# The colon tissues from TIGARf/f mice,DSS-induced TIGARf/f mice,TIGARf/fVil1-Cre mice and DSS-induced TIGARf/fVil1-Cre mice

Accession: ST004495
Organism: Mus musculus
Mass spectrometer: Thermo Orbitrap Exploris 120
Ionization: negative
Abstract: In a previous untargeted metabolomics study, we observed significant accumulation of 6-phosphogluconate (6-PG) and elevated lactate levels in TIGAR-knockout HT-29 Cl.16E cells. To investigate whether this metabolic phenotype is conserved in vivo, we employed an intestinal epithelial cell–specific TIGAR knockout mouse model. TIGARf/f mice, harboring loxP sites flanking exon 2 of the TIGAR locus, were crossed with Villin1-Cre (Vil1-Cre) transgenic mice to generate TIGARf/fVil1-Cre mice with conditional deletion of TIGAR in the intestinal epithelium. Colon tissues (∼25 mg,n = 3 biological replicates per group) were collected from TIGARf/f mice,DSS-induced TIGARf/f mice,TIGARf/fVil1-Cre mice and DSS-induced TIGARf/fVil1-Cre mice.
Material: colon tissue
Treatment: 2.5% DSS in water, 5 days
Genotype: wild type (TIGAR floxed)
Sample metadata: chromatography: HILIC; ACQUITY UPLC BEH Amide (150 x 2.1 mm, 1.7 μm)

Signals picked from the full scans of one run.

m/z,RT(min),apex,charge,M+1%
187.042,5.05,4.7e7,1,7
186.046,5.05,1.2e7,1,3
201.038,5.05,8.9e6,1,8
174.002,5.05,2.2e6,1,4
221.012,5.05,1.9e6,1,7
247.014,5.05,1.7e6,1,9
89.024,5.06,1.4e8,1,4
171.028,5.06,1.9e6,1,8
173.963,5.06,1.5e6,-,-
202.079,5.06,1.2e6,1,11
243.968,5.06,3.3e6,-,-
90.028,5.07,2.9e6,-,-
352.124,5.09,3.7e6,1,16
325.089,5.09,1.8e7,1,11
298.070,5.09,7.5e6,1,11
244.083,5.09,4.7e6,1,11
85.004,5.09,2.2e6,1,2
112.986,5.10,1.3e6,-,-
98.025,5.12,1.1e7,-,-
112.986,5.12,1.1e6,-,-
262.093,5.13,7.7e6,1,11
98.025,5.13,1.6e7,1,4
217.003,5.13,8.6e6,-,-
361.125,5.13,4.4e6,1,15
183.002,5.13,1.4e6,-,-
112.986,5.27,1.2e6,-,-
85.004,5.28,1.9e6,-,-
98.025,5.30,3.6e6,-,-
409.311,5.31,1.3e6,1,30
87.009,5.31,1.2e6,1,4
112.986,5.33,1.2e6,-,-
146.966,5.34,2.9e6,-,-
85.004,5.37,2.0e6,-,-
218.103,5.40,1.4e6,1,9
201.026,5.40,1.2e6,-,-
134.047,5.46,1.5e6,1,6
101.024,5.46,5.2e6,1,4
341.083,5.56,7.2e6,1,11
314.065,5.56,2.9e6,1,14
278.088,5.58,1.6e7,1,11
260.078,5.58,9.9e6,1,11
140.035,5.58,5.5e6,1,6
170.046,5.58,2.6e6,1,7
184.062,5.58,2.0e6,1,9
235.974,5.58,1.3e6,1,4
630.902,5.61,1.8e6,1,17
156.991,5.61,9.7e7,1,5
352.944,5.61,3.9e7,1,9
450.921,5.61,2.4e7,1,11
254.968,5.61,1.8e7,1,7
548.899,5.61,1.3e7,1,13
646.876,5.61,1.1e7,1,16
744.853,5.61,6.2e6,1,18
842.829,5.61,3.3e6,1,22
532.925,5.61,1.8e6,1,14
940.806,5.61,1.5e6,1,27
142.975,5.61,1.2e6,-,-
202.079,5.62,1.7e6,1,11
728.879,5.62,1.2e6,1,16
434.948,5.63,3.4e6,1,11
336.971,5.64,4.6e6,-,-
181.072,5.64,3.7e6,1,7
238.994,5.64,2.8e6,1,7
141.017,5.66,1.5e7,1,5
320.997,5.66,1.5e6,1,10
235.974,5.68,1.5e6,1,6
221.031,5.68,1.3e6,1,4
409.311,5.69,1.2e6,1,32
87.009,5.69,1.3e6,1,4
278.088,5.69,2.4e6,-,-
71.014,5.69,2.0e6,1,3
101.024,5.69,1.9e6,1,5
113.024,5.69,1.4e6,1,6
89.024,5.70,5.3e6,1,4
179.056,5.70,2.5e6,1,6
102.020,5.70,1.7e6,1,3
116.072,5.70,1.5e6,1,5
119.035,5.70,1.2e6,1,4
134.047,5.71,1.7e6,1,6
146.966,5.75,1.2e6,-,-
215.033,5.76,1.2e6,1,7
208.985,5.77,2.9e6,-,-
403.102,5.77,1.3e6,1,15
286.978,5.77,2.1e6,-,-
124.007,5.79,2.2e8,1,0
249.022,5.79,8.3e6,1,4
79.957,5.79,5.1e6,-,-
125.011,5.79,4.9e6,-,-
499.051,5.79,4.0e6,1,14
374.036,5.79,2.1e6,1,7
749.080,5.79,1.6e6,1,20
624.066,5.79,1.3e6,1,18
119.976,5.79,3.0e6,1,2
125.007,5.79,1.6e6,-,-
202.079,5.79,1.3e6,1,12
146.046,5.80,2.3e6,1,6
271.004,5.80,7.0e6,1,5
208.985,5.81,4.8e6,-,-
182.032,5.83,4.3e6,1,6
139.026,5.83,2.8e6,1,5
